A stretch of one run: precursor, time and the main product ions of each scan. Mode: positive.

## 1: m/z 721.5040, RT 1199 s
59.0607, int 100
97.0641, int 9
200.9556, int 8
226.9496, int 10
227.2000, int 9
240.9560, int 9
325.1859, int 8
328.0561, int 10
551.3293, int 9
663.5646, int 8

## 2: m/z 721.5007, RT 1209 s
59.0611, int 100
90.9770, int 15
104.9912, int 5
160.0627, int 6
226.9509, int 6
228.2011, int 6
257.1140, int 6
313.1435, int 7
397.2690, int 14
451.8596, int 5

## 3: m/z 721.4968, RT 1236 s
59.0611, int 100
158.9651, int 14
193.1587, int 11
216.9208, int 11
230.9371, int 18
241.0431, int 11
361.1310, int 11
508.2150, int 12
719.5430, int 11
721.5030, int 16

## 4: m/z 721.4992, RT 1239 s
59.0611, int 100
226.9502, int 7
227.1987, int 7
229.0416, int 9
380.9287, int 9
467.8162, int 6
495.2667, int 6
516.9050, int 11
559.8410, int 7
721.5033, int 8

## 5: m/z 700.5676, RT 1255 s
57.0695, int 22
59.0607, int 19
90.9755, int 17
105.0025, int 20
123.0795, int 18
124.1226, int 19
151.0740, int 19
219.1385, int 24
430.9085, int 18
700.5757, int 100

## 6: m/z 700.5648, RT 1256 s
59.0599, int 36
90.9759, int 26
158.9633, int 35
205.0841, int 24
254.1199, int 24
301.2069, int 29
430.9158, int 25
587.6035, int 25
699.0107, int 24
700.5706, int 100

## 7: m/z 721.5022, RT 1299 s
59.0601, int 100
90.9745, int 8
219.2128, int 11
262.8704, int 7
354.9935, int 7
383.1363, int 8
493.2783, int 7
537.0933, int 7
706.6340, int 8
721.5085, int 10

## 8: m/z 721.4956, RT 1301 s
57.0694, int 13
59.0611, int 100
172.9829, int 8
226.0065, int 8
226.9478, int 8
268.9732, int 8
344.9836, int 8
395.4023, int 10
417.1655, int 10
447.8718, int 11

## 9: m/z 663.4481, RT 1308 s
95.0838, int 13
383.1398, int 58
384.1506, int 13
439.2014, int 72
440.2064, int 26
495.2675, int 100
496.2696, int 42
551.3336, int 16
607.3978, int 13
663.4517, int 33

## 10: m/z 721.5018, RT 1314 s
59.0610, int 100
99.0422, int 9
119.9997, int 11
148.0887, int 9
162.0940, int 9
188.9680, int 9
191.0357, int 9
195.1712, int 8
226.9530, int 13
719.3951, int 8

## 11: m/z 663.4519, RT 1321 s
57.0712, int 12
383.1380, int 25
439.2004, int 55
440.2021, int 15
495.2653, int 100
496.2687, int 40
551.3287, int 18
607.3806, int 12
608.3973, int 12
663.4615, int 63

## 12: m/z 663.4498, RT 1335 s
109.0767, int 9
158.9759, int 9
191.1782, int 9
383.1417, int 54
439.2052, int 68
495.2632, int 100
496.2696, int 33
607.3916, int 17
608.3951, int 11
663.4548, int 32

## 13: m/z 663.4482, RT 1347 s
164.0684, int 7
383.1419, int 21
439.2046, int 65
440.2079, int 15
495.2656, int 100
496.2718, int 16
551.3295, int 20
607.3892, int 20
608.3831, int 6
663.4561, int 52

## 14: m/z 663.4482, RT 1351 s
57.0708, int 14
363.1688, int 13
383.1401, int 18
439.2013, int 68
440.2105, int 13
495.2681, int 100
496.2682, int 26
551.3295, int 31
607.3997, int 14
663.4562, int 52

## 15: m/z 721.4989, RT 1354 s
59.0614, int 100
132.9886, int 8
137.0627, int 11
155.0705, int 7
158.9336, int 8
227.2016, int 9
419.0617, int 8
444.9236, int 7
458.9963, int 7
588.8669, int 9

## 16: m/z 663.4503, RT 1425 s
71.0926, int 9
133.9802, int 9
383.1404, int 21
439.2021, int 71
495.2682, int 100
496.2698, int 15
497.2699, int 9
551.3329, int 24
607.3942, int 16
663.4529, int 46

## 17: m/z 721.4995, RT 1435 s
59.0607, int 100
104.9951, int 7
120.9851, int 6
153.0969, int 6
158.9660, int 16
172.9863, int 6
200.9558, int 10
334.8828, int 8
445.2631, int 7
459.9545, int 6

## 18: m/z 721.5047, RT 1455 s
59.0605, int 100
187.1105, int 8
195.1235, int 7
226.9551, int 14
269.0179, int 7
328.1154, int 7
573.0492, int 7
712.8913, int 7
719.5099, int 6
721.5038, int 12

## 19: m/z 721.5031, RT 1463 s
59.0610, int 100
60.0652, int 9
104.9928, int 12
158.9635, int 8
186.9900, int 11
211.1657, int 8
240.9682, int 10
375.1973, int 9
663.4402, int 9
721.5030, int 14

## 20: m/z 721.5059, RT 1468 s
59.0606, int 100
90.9748, int 12
193.0907, int 7
277.9405, int 8
376.9451, int 8
458.9609, int 8
496.2771, int 7
557.3218, int 12
589.0082, int 7
721.4983, int 8

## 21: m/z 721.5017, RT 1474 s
59.0605, int 100
59.0839, int 11
90.9781, int 9
158.9633, int 14
172.9779, int 12
191.0268, int 7
200.9517, int 7
226.9490, int 11
315.0266, int 8
519.9699, int 6

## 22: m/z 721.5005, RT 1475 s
59.0600, int 100
216.9227, int 14
227.2003, int 8
230.9370, int 13
232.9418, int 8
256.0549, int 8
363.9244, int 8
458.9420, int 9
569.2553, int 11
663.4491, int 7

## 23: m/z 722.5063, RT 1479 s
59.0601, int 100
60.0647, int 10
111.0016, int 12
200.9483, int 8
215.0602, int 8
229.0505, int 10
312.9632, int 8
336.9162, int 9
485.4005, int 9
722.5047, int 9

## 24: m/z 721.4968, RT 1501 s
59.0601, int 100
64.9820, int 10
90.9793, int 15
139.1131, int 14
162.9589, int 9
226.9534, int 14
227.1315, int 10
254.9736, int 10
284.9082, int 9
451.3434, int 11

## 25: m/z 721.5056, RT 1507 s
59.0600, int 100
90.9762, int 14
172.9806, int 10
216.9207, int 12
226.9509, int 9
230.9443, int 9
240.9642, int 11
269.1900, int 10
330.2462, int 9
721.5049, int 11

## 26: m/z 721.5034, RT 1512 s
59.0612, int 100
60.0819, int 11
105.0318, int 8
165.0952, int 11
218.0747, int 9
226.9460, int 11
238.1164, int 12
240.9653, int 11
252.9643, int 10
333.2755, int 8

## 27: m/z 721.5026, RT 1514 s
59.0597, int 100
90.9757, int 9
159.1361, int 9
169.0887, int 13
172.9798, int 20
174.9561, int 10
226.9547, int 20
430.9122, int 10
439.2053, int 12
495.2593, int 10

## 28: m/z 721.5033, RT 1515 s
59.0608, int 100
104.9918, int 10
176.0642, int 9
326.1997, int 9
328.9055, int 9
523.2587, int 10
526.7741, int 9
605.3824, int 9
719.5637, int 11
721.5136, int 16

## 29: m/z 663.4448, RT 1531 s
383.1365, int 30
439.2023, int 57
440.2062, int 40
495.2635, int 100
496.2696, int 29
551.3271, int 17
552.3242, int 16
607.3887, int 26
608.4086, int 16
663.4545, int 24

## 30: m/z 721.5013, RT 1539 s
59.0609, int 100
60.0567, int 10
158.9631, int 18
193.1236, int 9
217.0433, int 8
226.9467, int 11
227.1982, int 10
230.9384, int 8
240.9706, int 26
307.8370, int 9

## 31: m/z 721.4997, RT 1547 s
59.0604, int 100
90.9759, int 10
127.0777, int 10
218.9255, int 9
240.9730, int 11
301.1995, int 9
310.9341, int 10
586.8940, int 10
711.4570, int 11
721.5048, int 12

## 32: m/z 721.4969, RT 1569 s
59.0602, int 100
59.0747, int 13
186.9957, int 8
200.9533, int 7
226.9478, int 11
243.9391, int 8
246.9547, int 7
397.0235, int 7
477.2400, int 7
721.4970, int 7

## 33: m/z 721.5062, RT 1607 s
59.0605, int 100
60.0556, int 6
120.9890, int 8
132.9888, int 8
226.9665, int 10
238.8568, int 6
240.9688, int 16
289.1429, int 7
362.9335, int 7
476.7889, int 7

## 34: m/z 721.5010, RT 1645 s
59.0602, int 100
61.0660, int 10
90.9763, int 11
226.9634, int 7
254.2493, int 9
335.9894, int 9
438.0254, int 10
451.2126, int 7
563.3354, int 8
721.5041, int 8

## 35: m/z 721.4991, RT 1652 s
59.0606, int 100
60.0671, int 13
120.0856, int 12
158.9651, int 14
176.0618, int 11
216.9247, int 9
240.9981, int 11
291.0849, int 14
588.9169, int 10
607.8849, int 10

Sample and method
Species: Nepenthes x ventrata
Acquired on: Bruker Daltonics maXis series
Study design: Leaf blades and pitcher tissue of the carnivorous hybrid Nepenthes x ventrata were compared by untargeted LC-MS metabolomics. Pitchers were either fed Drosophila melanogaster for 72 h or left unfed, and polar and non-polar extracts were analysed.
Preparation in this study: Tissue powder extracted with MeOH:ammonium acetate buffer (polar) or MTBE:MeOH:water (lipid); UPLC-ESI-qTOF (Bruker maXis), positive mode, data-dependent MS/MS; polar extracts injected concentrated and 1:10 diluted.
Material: pitcher tissue
Extract: non-polar (MTBE)
Method: diluted 1:10 injection, positive mode
Treatment: fed Drosophila melanogaster
Time: 72 h
Title: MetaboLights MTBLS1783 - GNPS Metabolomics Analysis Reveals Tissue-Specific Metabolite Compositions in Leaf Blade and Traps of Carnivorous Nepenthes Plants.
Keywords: GNPS Metabolomics MetaboLights
Repository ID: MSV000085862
